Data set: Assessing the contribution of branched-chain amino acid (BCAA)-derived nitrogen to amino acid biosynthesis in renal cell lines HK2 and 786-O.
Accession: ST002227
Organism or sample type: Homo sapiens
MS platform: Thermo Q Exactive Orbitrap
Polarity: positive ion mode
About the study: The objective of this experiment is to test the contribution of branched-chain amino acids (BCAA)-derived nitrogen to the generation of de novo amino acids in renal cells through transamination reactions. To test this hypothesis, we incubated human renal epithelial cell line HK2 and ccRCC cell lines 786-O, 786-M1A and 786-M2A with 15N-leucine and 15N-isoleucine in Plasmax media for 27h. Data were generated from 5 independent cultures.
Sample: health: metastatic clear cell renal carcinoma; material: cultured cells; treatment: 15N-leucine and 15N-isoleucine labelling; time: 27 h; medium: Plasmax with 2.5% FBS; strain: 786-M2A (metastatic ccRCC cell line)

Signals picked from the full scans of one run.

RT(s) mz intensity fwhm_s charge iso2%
20 98.984 6.6e5 40 - -
26 215.125 8.8e4 37 - -
55 212.104 8.6e4 42 - -
72 103.955 2.6e5 82 - -
79 216.066 5.9e5 6 - -
79 275.103 1.4e5 5 - -
79 212.105 1.3e5 7 - -
79 212.086 9.4e4 42 - -
79 315.157 8.3e4 5 - -
81 250.050 4.2e5 6 - -
81 212.084 1.3e5 45 - -
82 475.296 1.1e6 8 1 -
82 339.288 5.8e5 8 1 -
82 627.532 3.5e5 6 - -
82 385.273 2.1e5 6 - -
82 579.365 1.6e5 8 - -
82 577.517 1.6e5 6 - -
82 605.549 1.5e5 5 - -
83 679.416 3.9e5 10 - -
83 603.533 3.3e5 6 - -
83 460.292 2.3e5 6 - -
83 504.319 1.8e5 6 - -
84 702.210 4.1e5 10 3 -
84 722.507 3.7e5 14 1 -
84 700.483 3.4e5 9 - -
84 703.211 3.3e5 6 3 -
84 684.201 3.3e5 8 1 -
84 429.238 2.9e5 5 - -
84 626.214 2.2e5 5 - -
84 746.481 2.0e5 5 - -
84 688.441 1.7e5 5 - -
84 736.510 1.7e5 5 - -
86 463.129 9.9e5 9 - -
86 628.192 9.7e5 8 1 38
86 167.033 8.5e5 12 - -
86 690.456 8.2e5 9 1 -
86 371.100 7.7e5 9 1 -
86 618.397 7.1e5 13 - -
86 610.182 6.4e5 9 1 -
86 364.268 5.7e5 13 - -
86 449.336 5.6e5 17 - -
86 706.451 5.4e5 10 1 -
86 113.132 5.2e5 12 - -
86 392.184 4.9e5 10 - -
86 733.481 4.3e5 10 2 -
86 454.291 3.7e5 45 - -
86 645.429 3.6e5 6 - -
86 740.518 3.4e5 15 - -
86 490.388 3.3e5 13 - -
86 673.455 3.1e5 5 - -
86 594.375 2.9e5 12 - -
86 744.508 2.7e5 8 2 -
86 656.455 2.4e5 5 - -
86 510.362 2.3e5 5 - -
86 628.424 1.9e5 5 - -
86 552.195 1.6e5 5 - -
86 534.355 1.6e5 5 - -
87 697.450 1.2e6 9 2 -
87 631.411 1.1e6 8 2 -
87 741.477 1.0e6 9 2 -
87 742.534 1.0e6 13 1 -
87 675.437 1.0e6 9 2 -
87 716.519 1.0e6 13 1 -
87 480.156 9.8e5 9 1 24
87 422.325 7.8e5 12 - -
87 609.399 7.8e5 9 2 -
87 121.028 7.4e5 10 - -
87 297.082 7.2e5 10 - -
87 742.489 6.8e5 9 1 -
87 565.373 4.8e5 9 - -
87 422.310 4.3e5 9 - -
87 406.137 4.3e5 9 - -
87 436.341 4.2e5 15 - -
87 728.555 3.9e5 12 - -
87 614.482 3.8e5 11 - -
87 445.119 3.8e5 6 - -
87 429.371 3.8e5 18 - -
87 468.315 3.7e5 9 - -
87 704.439 3.7e5 8 2 -
87 711.468 3.5e5 6 2 -
87 450.340 3.3e5 9 - -
87 466.336 3.1e5 6 - -
87 682.428 3.1e5 9 2 -
87 601.401 3.1e5 6 - -
87 490.328 3.1e5 9 - -
87 512.341 2.9e5 9 - -
87 97.820 2.8e5 8 - -
87 436.325 2.8e5 12 - -
87 573.368 2.7e5 8 - -
87 703.468 2.6e5 6 - -
87 727.460 2.5e5 8 - -
87 722.997 2.5e5 8 - -
87 584.398 2.4e5 6 - -
87 559.031 2.3e5 6 - -
87 617.395 2.2e5 9 - -
87 515.326 2.2e5 5 - -
87 430.377 2.1e5 10 - -
87 501.342 2.1e5 5 - -
87 464.372 1.8e5 8 - -
88 653.425 1.1e6 9 2 -
88 678.504 1.0e6 11 1 25
88 359.163 9.9e5 10 1 -
88 328.211 9.5e5 9 - -
88 742.571 8.8e5 12 1 -
88 702.502 8.3e5 10 1 -
88 223.063 8.1e5 9 - -
88 408.294 7.2e5 12 1 -
88 452.321 6.9e5 10 - -
88 587.386 6.8e5 9 2 -
88 698.464 5.8e5 9 1 -
88 526.394 5.7e5 9 - -
88 526.430 5.7e5 14 - -
88 422.346 5.5e5 9 - -
88 81.506 5.5e5 9 - -
88 378.320 5.4e5 10 - -
88 464.130 5.2e5 8 - -
88 466.372 4.9e5 9 - -
88 81.504 4.8e5 9 - -
88 714.540 4.6e5 8 1 -
88 690.540 4.6e5 9 - -
88 726.501 4.2e5 14 - -
88 738.536 4.1e5 8 - -
88 660.414 4.0e5 8 - -
88 654.439 3.9e5 10 - -
88 572.361 3.9e5 5 - -
88 540.372 3.7e5 8 - -
88 570.455 3.7e5 14 - -
88 740.554 3.6e5 13 - -
88 623.414 3.6e5 8 - -
88 689.455 3.5e5 10 2 -
88 570.419 3.3e5 9 - -
88 81.170 3.3e5 9 - -
88 407.227 3.1e5 15 - -
88 616.389 3.1e5 12 - -
88 667.442 3.0e5 6 2 -
88 406.352 3.0e5 8 - -
88 692.554 2.9e5 8 - -
88 647.406 2.7e5 5 - -
88 638.402 2.7e5 9 2 -
88 625.394 2.7e5 6 - -
88 614.445 2.6e5 8 - -
88 729.587 2.6e5 6 - -
88 672.448 2.5e5 8 - -
88 688.523 2.5e5 9 - -
88 690.503 2.4e5 12 - -
88 610.412 2.4e5 8 - -
88 496.419 2.3e5 18 - -
88 480.352 2.2e5 9 - -
88 556.439 2.2e5 13 - -
88 662.509 2.0e5 5 - -
88 403.231 1.8e5 8 - -
88 658.507 1.8e5 9 - -
90 227.200 1.2e6 10 - -
90 678.468 8.8e5 9 1 -
90 311.185 8.5e5 8 - -
90 482.367 8.2e5 10 - -
90 184.073 7.0e5 14 - -
90 689.556 5.8e5 10 - -
90 692.519 5.0e5 11 1 -
90 333.262 5.0e5 8 - -
90 378.283 4.7e5 10 - -
90 424.253 4.5e5 10 - -
90 424.362 4.0e5 22 - -
90 261.148 4.0e5 18 - -
90 731.602 3.9e5 10 - -
90 289.236 3.5e5 10 - -
90 543.360 3.4e5 10 - -
90 468.388 3.3e5 20 - -
90 255.231 3.2e5 11 - -
90 81.169 3.1e5 9 - -
90 124.999 3.0e5 10 - -
90 336.310 3.0e5 17 - -
90 576.340 2.9e5 6 - -
90 741.522 2.7e5 8 - -
90 450.377 2.5e5 8 - -
90 293.174 2.4e5 6 - -
90 714.502 2.1e5 10 - -
90 275.257 2.0e5 12 - -
90 439.381 1.6e5 8 - -
91 694.419 9.1e5 10 2 -
91 676.452 8.9e5 6 1 -
91 343.168 6.1e5 18 - -
91 556.302 5.9e5 8 - -
91 326.304 4.8e5 12 - -
91 376.190 4.3e5 12 - -
91 171.137 4.0e5 10 - -
91 399.324 3.8e5 15 - -
91 380.190 3.8e5 9 - -
91 118.065 3.3e5 24 - -
91 366.284 3.1e5 5 - -
91 510.301 3.1e5 10 - -
91 319.174 3.1e5 6 - -
91 335.163 3.1e5 5 - -
91 336.200 2.9e5 12 - -
91 221.116 2.7e5 10 - -
91 209.095 2.2e5 13 - -
92 272.185 1.2e6 9 - -
92 413.252 1.1e6 9 - -
92 530.284 1.1e6 15 1 24
92 550.349 8.6e5 12 1 -
